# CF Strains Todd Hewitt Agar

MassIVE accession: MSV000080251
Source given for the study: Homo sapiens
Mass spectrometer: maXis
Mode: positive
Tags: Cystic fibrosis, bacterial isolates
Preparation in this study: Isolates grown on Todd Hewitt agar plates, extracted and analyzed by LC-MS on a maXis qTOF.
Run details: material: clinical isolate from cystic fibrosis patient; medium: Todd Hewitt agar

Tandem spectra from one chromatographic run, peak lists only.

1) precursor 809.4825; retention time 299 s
```text
116.0723: 10
133.0899: 9
211.1583: 10
229.1518: 10
230.1099: 10
342.1764: 11
360.1904: 26
473.2752: 100
474.2828: 24
475.2693: 9
584.3211: 9
625.6844: 9
639.3651: 9
716.4958: 10
```

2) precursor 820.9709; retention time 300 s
```text
230.1594: 17
231.1134: 15
280.1728: 15
342.1813: 22
344.1889: 15
353.2223: 28
360.1850: 22
376.2208: 15
473.2713: 100
474.2767: 35
488.6809: 15
572.3386: 24
575.7488: 22
707.3937: 17
```

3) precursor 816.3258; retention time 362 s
```text
123.1199: 11
151.0049: 11
169.0875: 11
177.0081: 13
214.1386: 12
229.0001: 12
408.4581: 10
451.1291: 10
453.1116: 11
453.1867: 100
453.2714: 12
454.1948: 44
463.2131: 12
566.9921: 15
```

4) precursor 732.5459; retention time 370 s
```text
101.0982: 8
117.0491: 8
117.0908: 22
119.0014: 8
135.0004: 13
175.1344: 29
233.1097: 7
316.3049: 7
349.2445: 9
407.0613: 7
437.1941: 100
438.1959: 29
439.2083: 13
563.2166: 8
```

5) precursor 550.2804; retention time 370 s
```text
107.0828: 14
119.0835: 43
121.0924: 11
130.9999: 19
135.0818: 11
136.0722: 17
140.0687: 11
156.0816: 11
350.0660: 12
358.0220: 12
405.0023: 19
422.1060: 12
437.1899: 100
438.1952: 35
```

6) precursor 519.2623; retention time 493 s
```text
86.0937: 10
135.1159: 12
165.0535: 11
176.0573: 10
189.0417: 9
303.0816: 11
307.1110: 10
364.1770: 12
396.2486: 10
401.1826: 10
471.2917: 11
495.3223: 10
517.3425: 10
519.2601: 100
```

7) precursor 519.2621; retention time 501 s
```text
130.0849: 6
137.0898: 6
149.0209: 9
172.1181: 6
176.0683: 6
251.0488: 7
252.2324: 6
309.2600: 6
349.3084: 7
363.1742: 13
364.1736: 6
503.2658: 7
516.3530: 17
519.2630: 100
```

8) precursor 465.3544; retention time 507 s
```text
83.0390: 8
87.0963: 9
111.1211: 9
133.1060: 11
135.0032: 16
137.0684: 10
227.0397: 8
242.8240: 10
251.1529: 12
265.0572: 8
285.1842: 10
311.3003: 12
431.3451: 8
465.3516: 100
```

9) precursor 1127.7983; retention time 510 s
```text
246.2094: 9
313.2750: 12
317.0689: 10
318.0715: 9
465.3547: 100
466.3577: 34
467.2737: 9
467.3621: 16
516.9719: 11
538.9185: 9
555.2245: 11
563.5089: 13
639.0073: 9
674.0536: 11
```

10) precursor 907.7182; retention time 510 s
```text
135.0050: 9
147.1216: 9
243.0194: 10
315.0121: 11
406.9608: 9
427.1033: 9
463.2388: 9
465.3521: 100
466.3563: 23
467.3940: 10
499.7164: 9
541.1545: 11
604.5397: 9
607.5690: 12
```

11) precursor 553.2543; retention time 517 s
```text
119.0816: 10
133.0842: 11
162.0434: 9
179.0983: 11
189.1072: 13
203.8991: 10
320.1773: 13
327.2030: 20
358.1768: 11
394.9318: 10
419.1865: 16
535.3800: 11
551.4041: 10
553.2548: 100
```

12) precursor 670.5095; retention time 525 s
```text
120.9677: 11
133.0856: 14
135.0489: 10
148.9960: 11
237.2191: 10
265.2583: 10
269.1186: 10
282.1043: 10
283.2616: 100
284.2610: 25
325.2740: 38
339.2299: 11
425.3716: 10
653.4961: 14
```

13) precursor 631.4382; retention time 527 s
```text
127.0374: 12
144.0612: 10
154.0840: 10
155.0133: 10
176.1367: 10
190.9464: 14
242.2860: 22
270.2355: 11
302.7985: 11
305.2352: 12
397.0689: 11
414.0667: 10
508.4789: 12
631.4364: 100
```

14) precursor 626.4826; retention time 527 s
```text
111.1172: 9
135.1138: 8
247.2435: 9
283.2621: 100
284.2677: 19
285.3058: 10
297.1416: 9
300.2303: 8
313.2792: 9
339.2841: 10
341.3082: 14
368.3584: 8
404.7510: 8
610.4549: 9
```

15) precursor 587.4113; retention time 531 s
```text
137.0036: 9
140.0640: 10
146.9086: 9
199.1303: 7
218.1605: 8
237.1061: 9
275.0639: 14
283.2626: 18
284.2657: 11
331.2239: 8
349.2598: 10
499.4417: 8
584.3831: 12
587.4099: 100
```

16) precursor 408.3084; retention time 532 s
```text
75.0066: 18
94.0442: 13
122.0560: 17
136.0699: 17
148.9772: 13
164.1013: 14
178.1203: 22
183.0417: 13
193.1532: 13
195.1420: 20
250.1770: 100
251.1789: 28
251.2010: 13
266.1714: 14
```

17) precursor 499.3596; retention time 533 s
```text
137.1363: 5
172.1128: 7
243.1209: 5
244.8393: 5
311.3013: 4
341.3400: 5
366.7833: 5
404.0273: 5
426.1515: 6
453.4933: 5
459.3542: 5
465.3471: 5
469.0941: 5
499.3607: 100
```

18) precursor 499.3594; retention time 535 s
```text
79.0504: 4
116.0748: 4
133.0856: 5
147.9161: 4
190.0654: 5
242.8585: 4
243.1126: 4
285.2686: 5
345.2365: 4
355.2666: 5
405.2426: 4
406.7888: 6
428.3125: 4
499.3602: 100
```

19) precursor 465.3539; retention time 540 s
```text
105.0681: 9
119.0861: 8
193.1335: 8
218.1310: 9
247.1244: 6
261.1431: 8
311.2901: 8
337.2640: 8
341.3065: 10
356.0913: 9
377.0919: 9
385.2422: 7
463.3254: 9
465.3558: 100
```

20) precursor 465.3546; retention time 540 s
```text
101.0624: 7
115.0299: 8
133.0857: 7
208.0278: 8
261.2527: 7
265.7932: 7
267.9398: 7
274.1976: 8
285.0810: 8
353.2309: 14
360.2113: 8
371.2399: 8
412.1999: 8
465.3553: 100
```

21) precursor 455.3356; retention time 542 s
```text
121.0970: 10
139.0309: 10
149.0330: 9
161.1290: 8
229.1421: 8
251.2388: 10
290.8496: 10
313.2758: 8
337.1113: 10
341.3219: 12
342.2995: 9
361.2763: 8
400.2842: 8
455.3322: 100
```

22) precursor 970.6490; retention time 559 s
```text
125.0818: 38
190.0540: 42
209.1152: 36
309.1365: 37
311.2564: 37
325.1118: 44
339.2905: 36
341.3206: 40
406.8962: 43
687.4084: 43
716.4587: 43
885.3841: 40
967.6268: 48
970.6440: 100
```

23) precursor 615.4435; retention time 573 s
```text
87.0445: 6
89.0610: 5
131.0661: 5
133.0834: 6
177.1089: 5
188.1028: 5
312.2961: 5
313.3011: 5
363.1904: 5
612.4160: 5
612.8342: 5
613.3461: 6
613.4456: 5
615.4429: 100
```

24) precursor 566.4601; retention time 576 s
```text
146.0914: 11
165.0867: 7
166.0741: 7
167.1209: 8
175.9228: 8
226.9500: 10
282.2746: 18
302.6906: 8
310.3041: 10
311.2946: 100
312.2963: 20
313.2645: 9
333.0022: 8
400.2037: 8
```

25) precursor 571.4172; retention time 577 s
```text
133.0856: 5
176.0708: 5
213.0522: 6
275.1857: 5
284.3057: 5
285.2937: 5
312.3036: 7
314.3000: 5
333.2020: 5
398.8569: 5
568.3963: 5
569.3786: 7
569.5741: 7
571.4168: 100
```

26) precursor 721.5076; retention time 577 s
```text
184.0731: 13
215.1378: 11
299.2609: 15
325.2681: 13
495.2653: 14
551.3289: 13
607.3912: 20
663.4554: 15
663.5217: 10
664.4541: 12
685.4321: 100
686.4420: 11
718.5651: 13
719.4706: 21
```

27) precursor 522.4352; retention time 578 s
```text
93.0097: 9
99.0519: 8
111.0780: 8
133.0847: 14
153.1254: 9
304.8876: 8
311.2938: 100
311.3499: 11
312.2967: 35
313.3102: 11
321.1993: 8
382.3253: 8
400.2437: 8
505.3005: 10
```

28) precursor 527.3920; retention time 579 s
```text
86.0902: 3
118.0990: 3
136.0443: 3
162.0538: 3
164.2018: 3
237.8169: 3
303.2656: 3
313.2897: 3
329.2480: 3
371.3087: 3
381.3235: 3
431.8914: 3
524.4850: 3
527.3907: 100
```

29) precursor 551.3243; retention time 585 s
```text
59.0477: 5
86.0918: 5
133.0992: 4
184.8882: 4
251.0900: 4
281.2500: 4
342.4051: 5
364.2929: 4
382.2898: 7
402.3459: 4
406.4796: 4
505.3267: 4
533.3992: 4
551.3228: 100
```

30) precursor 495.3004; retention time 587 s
```text
90.9791: 8
146.0122: 8
149.0255: 9
162.9076: 11
179.1438: 9
184.8938: 11
271.2492: 8
313.2753: 14
318.7919: 9
329.0493: 10
389.2482: 10
475.3359: 9
493.3691: 9
495.2987: 100
```

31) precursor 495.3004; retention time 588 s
```text
149.0208: 11
179.1440: 10
184.0759: 8
193.1199: 9
268.2913: 11
302.2921: 8
332.9883: 11
357.1429: 9
363.2170: 9
363.8955: 9
433.3510: 9
461.3163: 10
493.3844: 9
495.2984: 100
```

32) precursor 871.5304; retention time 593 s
```text
87.0424: 11
118.0921: 14
207.9954: 13
215.0818: 11
249.1654: 11
291.2091: 13
299.2447: 12
312.2548: 13
341.2028: 11
448.7289: 11
478.4253: 11
753.5291: 11
786.5652: 14
871.5359: 100
```

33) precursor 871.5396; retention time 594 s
```text
81.9773: 12
129.0527: 11
150.0732: 14
185.1316: 14
189.1073: 12
204.1291: 14
507.1698: 10
516.8544: 13
667.3814: 12
707.5217: 11
808.4949: 11
854.6029: 11
868.4784: 12
871.5418: 100
```

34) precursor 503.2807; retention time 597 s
```text
77.0500: 22
176.0612: 17
180.9976: 17
249.1095: 22
265.0616: 22
336.1293: 18
366.4134: 16
377.1859: 29
399.2303: 16
433.2509: 24
457.2783: 22
488.4927: 19
501.3029: 18
503.2810: 100
```

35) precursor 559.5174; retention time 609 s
```text
162.9937: 26
163.8654: 24
185.1478: 25
215.1288: 25
239.1488: 30
253.1038: 27
399.2259: 26
445.2596: 43
446.2403: 27
478.9743: 30
502.4620: 26
515.3179: 31
557.4345: 81
559.5141: 100
```

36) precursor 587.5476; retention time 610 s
```text
99.0795: 19
115.0766: 11
158.9633: 9
182.0502: 12
203.1022: 12
238.8967: 12
247.1992: 10
287.2272: 10
427.3170: 10
473.4216: 11
553.6658: 10
584.8868: 10
585.3946: 10
587.5456: 100
```

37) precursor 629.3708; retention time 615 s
```text
101.0883: 10
120.9657: 10
179.1439: 9
262.2657: 13
376.2628: 9
382.0459: 10
417.2319: 9
453.6542: 9
473.2625: 9
489.4298: 10
624.6774: 9
626.3977: 10
627.4230: 9
629.3727: 100
```

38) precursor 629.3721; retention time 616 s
```text
104.8909: 7
115.0361: 10
167.8568: 10
226.9535: 8
243.2860: 8
360.2936: 9
405.3223: 9
489.2707: 8
499.0901: 8
522.3647: 9
555.2574: 10
573.4672: 8
590.5013: 8
629.3730: 100
```

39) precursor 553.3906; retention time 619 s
```text
109.0648: 10
161.1314: 10
167.1084: 10
202.8874: 13
239.1492: 11
256.1528: 11
283.2579: 16
404.7469: 11
469.3697: 10
530.3507: 13
550.6332: 38
551.3715: 13
551.4040: 23
553.3930: 100
```

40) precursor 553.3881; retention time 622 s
```text
89.0598: 15
104.1085: 15
134.9958: 14
157.0792: 16
162.0486: 14
276.2486: 18
282.3315: 14
283.2374: 14
311.2977: 22
312.3017: 16
550.6298: 40
551.4056: 56
551.6264: 23
553.3909: 100
```

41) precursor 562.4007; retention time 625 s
```text
282.2786: 86
299.3042: 53
307.1088: 37
307.1317: 38
310.3088: 91
327.3378: 56
363.1723: 86
364.1776: 32
419.2359: 64
475.2967: 30
559.3837: 32
559.5181: 100
560.3912: 23
560.5180: 40
```

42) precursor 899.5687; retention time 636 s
```text
80.9455: 8
87.0424: 8
118.0640: 8
132.1055: 10
140.8788: 12
170.9535: 10
200.1240: 9
244.1297: 10
257.1008: 8
327.3018: 10
401.8232: 9
643.3604: 12
785.5121: 8
899.5649: 100
```

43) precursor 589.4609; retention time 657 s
```text
83.9255: 9
109.1104: 12
175.1286: 11
199.1275: 10
200.9748: 12
285.2351: 10
400.7531: 10
459.3113: 10
495.4423: 10
534.3600: 10
587.4225: 11
587.5493: 100
587.6340: 15
589.4626: 10
```

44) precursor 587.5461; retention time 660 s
```text
67.1002: 7
117.0878: 10
135.0051: 8
233.1735: 7
245.1408: 9
293.1317: 8
293.2543: 7
313.1978: 9
316.2201: 9
384.1270: 8
389.2379: 9
400.2755: 7
543.4324: 7
587.5453: 100
```

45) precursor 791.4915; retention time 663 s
```text
87.0446: 13
129.0937: 14
175.1357: 12
176.0630: 12
283.2279: 13
302.2005: 14
470.2792: 12
536.3294: 13
723.5001: 100
724.5053: 31
724.6140: 12
746.5204: 16
777.5517: 13
787.6324: 15
```

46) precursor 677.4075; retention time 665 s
```text
55.9622: 17
135.0072: 15
137.0568: 18
205.1955: 14
226.9469: 15
274.9183: 16
287.2628: 15
297.2437: 19
399.1384: 17
533.4547: 24
535.4857: 16
552.3379: 24
575.5253: 16
677.4081: 100
```

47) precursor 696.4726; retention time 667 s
```text
101.0983: 57
131.0683: 53
171.0970: 55
188.9926: 55
229.1421: 59
258.1673: 62
261.1685: 60
331.7305: 56
496.4561: 80
521.9655: 59
624.3802: 56
677.4231: 100
678.4372: 64
693.4455: 59
```

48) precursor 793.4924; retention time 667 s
```text
173.1251: 15
228.9402: 13
255.0847: 14
313.1945: 14
330.2224: 18
393.1920: 14
448.3556: 15
553.3812: 14
650.4358: 14
703.4146: 13
723.5098: 32
724.5056: 25
725.5172: 17
793.4979: 100
```

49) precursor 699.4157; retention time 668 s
```text
87.0464: 12
109.0315: 13
164.1432: 12
167.0981: 12
324.9012: 11
456.8777: 12
497.3205: 13
534.4338: 12
534.4659: 14
571.4680: 14
652.4402: 12
696.4923: 16
697.4821: 58
699.4140: 100
```

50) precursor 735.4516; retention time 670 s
```text
118.0799: 16
120.9682: 17
121.1016: 19
145.0463: 16
170.9806: 14
206.8915: 15
247.1159: 15
543.3651: 15
567.3971: 15
569.4256: 14
647.4236: 18
733.5280: 22
733.6669: 14
735.4485: 100
```

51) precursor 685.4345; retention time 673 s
```text
90.9753: 15
150.1316: 16
176.0636: 18
200.1132: 15
205.0875: 15
246.2345: 15
288.0857: 16
339.2895: 17
438.8218: 16
615.4958: 15
618.4614: 15
645.5469: 17
662.3296: 18
685.4381: 100
```

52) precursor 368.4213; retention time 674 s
```text
108.0620: 6
176.0608: 6
183.1919: 7
206.2619: 6
231.9878: 6
256.9099: 6
284.2618: 6
301.1361: 6
324.3202: 14
325.3252: 7
349.3179: 6
350.3420: 9
357.7847: 6
368.4225: 100
```

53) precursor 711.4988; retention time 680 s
```text
81.0672: 13
96.0867: 15
148.9985: 15
162.0498: 15
176.0629: 17
198.9755: 13
201.0645: 13
226.9587: 13
233.2247: 16
391.2541: 17
420.4569: 16
455.2510: 14
651.4283: 18
711.4954: 100
```

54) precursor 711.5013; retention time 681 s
```text
97.0292: 14
117.0899: 14
176.0694: 14
186.1202: 17
226.9511: 14
227.9544: 15
274.9218: 14
278.1648: 14
283.2540: 14
355.3262: 15
511.3232: 19
708.3998: 21
709.5060: 15
711.4993: 100
```

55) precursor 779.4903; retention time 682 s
```text
101.0703: 14
135.0144: 14
157.1216: 14
159.1440: 14
208.1308: 14
291.2054: 14
441.2409: 22
494.0009: 16
658.1141: 17
664.4479: 15
711.1229: 15
711.4991: 100
712.5073: 68
712.5708: 27
```

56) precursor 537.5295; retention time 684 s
```text
131.1639: 12
162.0486: 14
172.8593: 12
184.9735: 14
191.8676: 20
207.0309: 12
256.2600: 20
281.2941: 23
282.2788: 100
283.2845: 40
284.2924: 17
314.8007: 14
393.1998: 18
426.9887: 15
```

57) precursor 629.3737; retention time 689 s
```text
95.0823: 15
115.0705: 16
135.0031: 17
160.0381: 12
174.0562: 14
176.0716: 13
202.1973: 15
226.9627: 14
233.0193: 13
270.2195: 14
559.5259: 14
573.2975: 14
627.3586: 14
629.3775: 100
```

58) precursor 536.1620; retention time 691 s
```text
96.0088: 18
147.0656: 23
149.0422: 67
184.8880: 19
223.0578: 36
225.0418: 18
281.0486: 28
282.2762: 47
299.0589: 100
326.9655: 18
344.9731: 23
359.0276: 24
415.0403: 29
533.4335: 18
```

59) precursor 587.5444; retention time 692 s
```text
145.0931: 4
162.0608: 4
200.1181: 6
236.1295: 4
282.3204: 4
288.1049: 4
294.2754: 6
337.9597: 4
355.0778: 4
375.2051: 5
386.2306: 5
544.3762: 6
585.4731: 5
587.5436: 100
```

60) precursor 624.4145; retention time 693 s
```text
176.0595: 17
226.9511: 15
246.1434: 16
296.1133: 15
383.1402: 16
439.1967: 40
495.2640: 94
496.2620: 55
551.3263: 100
552.3294: 45
553.3191: 13
607.3839: 32
608.3887: 22
621.3731: 16
```

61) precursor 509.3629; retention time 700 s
```text
124.1105: 12
135.0032: 38
136.0052: 14
161.1217: 13
175.0448: 30
176.0621: 14
178.0232: 12
237.1465: 15
238.9837: 15
280.1089: 13
283.2668: 32
469.3794: 16
507.3491: 13
509.3631: 100
```

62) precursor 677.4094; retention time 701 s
```text
193.0955: 14
218.0730: 14
242.2834: 14
337.8203: 14
343.1427: 13
474.3020: 14
491.3547: 14
499.3852: 14
538.6161: 16
631.4040: 19
645.8069: 14
675.2026: 15
675.4713: 16
677.4106: 100
```

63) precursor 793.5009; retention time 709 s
```text
150.0662: 5
158.0151: 5
281.0608: 6
469.2783: 9
497.3122: 6
498.3111: 6
725.5185: 100
726.5202: 45
727.5269: 16
727.6147: 6
747.5200: 7
789.5934: 6
791.5386: 9
793.4959: 17
```

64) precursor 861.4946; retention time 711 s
```text
87.0447: 9
106.9721: 7
121.8333: 8
185.0755: 7
185.1080: 7
229.1393: 7
278.1941: 7
504.2837: 7
628.9938: 9
652.8276: 7
724.5036: 13
725.5159: 100
726.5217: 41
727.5162: 28
```

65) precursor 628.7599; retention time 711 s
```text
123.0431: 18
152.1729: 16
175.1306: 19
177.1357: 17
215.1588: 15
226.9548: 18
244.1652: 20
247.2501: 16
273.1753: 17
380.2729: 17
530.3799: 34
586.4391: 100
587.4428: 38
626.8915: 18
```

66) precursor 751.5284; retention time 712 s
```text
87.0425: 11
117.0875: 11
130.1547: 11
132.1125: 11
133.1037: 12
145.0862: 10
167.1724: 11
412.0817: 10
433.2754: 10
498.3039: 11
511.3145: 10
545.5934: 11
586.4318: 19
751.5291: 100
```

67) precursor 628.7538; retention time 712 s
```text
119.0989: 18
125.1308: 16
130.1752: 18
234.1943: 21
258.1605: 19
265.2580: 19
271.2259: 22
273.2036: 18
354.9850: 16
491.4405: 16
530.3702: 21
585.3958: 23
586.4353: 100
626.3314: 24
```

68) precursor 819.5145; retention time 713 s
```text
177.1057: 9
229.1471: 10
242.0809: 9
251.1968: 11
532.8661: 11
537.3114: 10
591.4282: 9
644.7025: 8
680.4200: 12
695.7518: 8
751.5297: 100
752.5342: 90
753.5298: 19
754.5650: 14
```

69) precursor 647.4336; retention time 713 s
```text
109.0999: 9
130.1546: 8
203.1019: 8
267.1909: 10
393.7233: 9
424.9444: 9
435.2843: 8
535.3380: 12
608.4187: 100
609.4187: 48
610.4387: 8
643.3959: 10
645.4752: 25
647.4265: 30
```

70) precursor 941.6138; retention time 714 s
```text
233.1642: 10
242.2885: 11
266.2530: 11
271.2326: 12
358.9703: 10
476.9664: 10
635.3591: 11
751.5739: 11
779.5662: 10
808.7943: 11
901.3803: 11
937.5645: 10
939.3244: 11
941.6163: 100
```

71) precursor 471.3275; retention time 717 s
```text
165.0791: 63
175.0302: 100
176.0653: 84
305.8360: 87
311.2940: 50
352.1858: 81
369.1778: 53
425.2651: 84
427.3297: 40
443.3394: 51
467.3902: 57
469.3403: 59
469.3735: 90
469.5329: 63
```

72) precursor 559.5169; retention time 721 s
```text
134.9985: 8
158.9713: 8
169.8930: 6
201.1640: 8
203.1822: 7
222.9732: 7
230.1092: 8
242.2553: 7
305.9410: 7
317.0204: 7
377.1932: 7
457.2865: 6
515.3221: 10
559.5125: 100
```

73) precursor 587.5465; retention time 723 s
```text
158.9632: 14
184.8989: 12
192.0407: 13
199.1720: 11
309.1331: 12
317.2032: 13
342.0005: 13
428.2500: 11
437.1821: 12
460.9991: 12
528.5983: 12
564.2495: 13
585.5241: 17
587.5455: 100
```

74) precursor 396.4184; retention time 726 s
```text
134.9976: 14
156.9821: 9
158.9623: 12
184.8912: 12
194.0159: 9
202.2393: 13
270.9875: 10
283.1239: 10
337.2057: 9
353.2424: 10
378.0617: 11
394.1992: 10
394.3473: 10
396.4193: 100
```

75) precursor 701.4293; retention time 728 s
```text
90.9732: 11
135.0036: 16
189.0687: 11
229.1412: 11
306.2144: 11
354.2211: 11
495.4410: 15
568.3211: 11
645.3669: 12
682.0504: 13
698.4448: 11
698.9449: 17
699.4543: 18
701.4290: 100
```

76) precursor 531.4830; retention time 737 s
```text
89.0569: 13
90.9731: 11
134.9990: 37
158.9590: 18
175.0296: 14
226.9516: 19
228.9183: 15
239.0621: 14
239.1728: 13
296.7121: 11
327.1865: 13
390.7465: 12
463.1820: 13
531.4834: 100
```

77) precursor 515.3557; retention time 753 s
```text
102.0901: 24
111.0898: 13
132.9824: 15
134.9981: 32
158.9684: 14
176.0664: 34
194.0213: 16
213.0058: 13
228.2337: 21
256.2601: 23
283.2589: 30
469.3605: 13
512.5096: 13
515.3524: 100
```

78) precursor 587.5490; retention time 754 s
```text
134.0138: 10
135.0037: 11
226.9515: 13
245.1162: 10
246.0196: 10
273.0762: 10
296.2068: 11
345.3477: 10
371.9525: 11
479.4409: 10
543.3484: 10
585.4398: 22
585.5275: 11
587.5467: 100
```

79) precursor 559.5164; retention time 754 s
```text
162.0488: 18
176.0647: 13
226.9480: 16
286.1089: 10
287.9984: 11
362.7474: 9
431.3256: 9
433.9761: 9
451.8058: 9
477.0846: 9
515.3204: 11
530.7820: 10
557.4471: 11
559.5168: 100
```

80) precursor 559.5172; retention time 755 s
```text
132.9848: 18
162.0488: 25
176.0674: 21
218.0285: 11
218.9195: 13
285.2957: 14
319.1508: 11
322.9693: 19
462.8247: 11
488.9550: 11
503.3011: 15
515.3214: 18
522.4656: 11
559.5174: 100
```

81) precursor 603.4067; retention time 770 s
```text
150.0859: 9
196.2379: 11
255.2314: 12
294.3593: 17
336.2436: 10
352.2950: 15
467.1809: 10
530.7052: 10
537.3976: 100
538.3959: 70
539.3959: 13
600.4236: 15
601.0181: 12
601.4538: 10
```

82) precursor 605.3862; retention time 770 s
```text
90.9796: 12
128.1180: 13
131.0280: 13
258.2134: 20
327.9450: 12
341.1947: 11
400.9981: 11
537.3959: 100
538.4001: 44
557.3522: 11
559.3345: 13
572.8331: 11
590.5824: 11
603.4078: 45
```

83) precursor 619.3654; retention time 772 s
```text
111.0292: 18
165.0899: 14
215.1411: 13
406.3045: 14
462.2479: 13
549.4475: 23
550.4842: 13
573.3767: 13
583.3558: 17
585.8552: 12
615.6038: 13
617.4202: 22
617.5864: 17
619.3646: 100
```

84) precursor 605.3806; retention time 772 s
```text
132.0809: 13
134.9984: 13
337.0639: 13
376.7415: 12
403.0573: 12
475.3280: 12
516.3768: 12
537.3916: 100
538.3964: 31
539.3889: 17
601.5293: 12
603.2760: 14
603.4085: 64
603.4860: 25
```

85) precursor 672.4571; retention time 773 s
```text
175.1357: 18
200.1108: 20
203.1223: 15
216.1687: 14
233.7329: 14
244.1618: 16
311.2946: 17
444.7100: 20
522.4615: 15
533.4927: 14
537.3913: 100
538.3969: 37
669.4344: 57
669.9378: 28
```

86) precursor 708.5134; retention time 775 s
```text
153.0495: 15
164.0045: 20
174.0431: 16
427.0554: 19
495.2654: 39
496.2676: 19
502.5840: 17
551.3287: 51
552.3412: 37
607.3896: 100
608.3934: 53
663.4561: 25
664.4564: 40
669.0895: 15
```

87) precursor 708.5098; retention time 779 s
```text
383.1487: 7
439.2033: 17
495.2606: 49
496.2674: 18
551.3260: 71
552.3289: 35
607.3890: 100
608.3910: 53
609.3995: 8
610.4028: 6
663.4511: 71
664.4536: 36
665.4514: 8
666.4635: 10
```

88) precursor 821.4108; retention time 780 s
```text
132.1009: 8
156.1334: 12
157.8096: 8
158.0916: 8
184.8879: 7
229.1380: 7
468.9975: 7
602.9607: 7
663.4468: 7
685.4329: 100
685.5104: 8
686.4333: 58
688.4396: 8
727.4589: 8
```

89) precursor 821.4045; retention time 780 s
```text
127.1444: 7
155.1132: 8
158.0951: 12
161.0197: 6
161.1282: 5
163.9999: 6
194.9994: 6
611.4018: 5
663.4464: 7
685.4348: 100
685.7978: 7
686.4415: 27
687.4396: 10
689.4520: 6
```

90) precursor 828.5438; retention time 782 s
```text
117.0853: 12
163.0923: 11
164.0854: 12
165.1113: 23
165.9173: 13
166.0956: 100
283.0157: 11
320.8740: 12
495.3075: 11
607.3892: 24
658.4553: 11
663.4451: 15
685.4407: 11
686.4434: 11
```

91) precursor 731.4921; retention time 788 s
```text
685.4351: 13
686.4413: 98
687.4444: 100
687.5385: 6
688.4460: 24
689.4413: 5
690.7059: 4
728.4602: 5
```
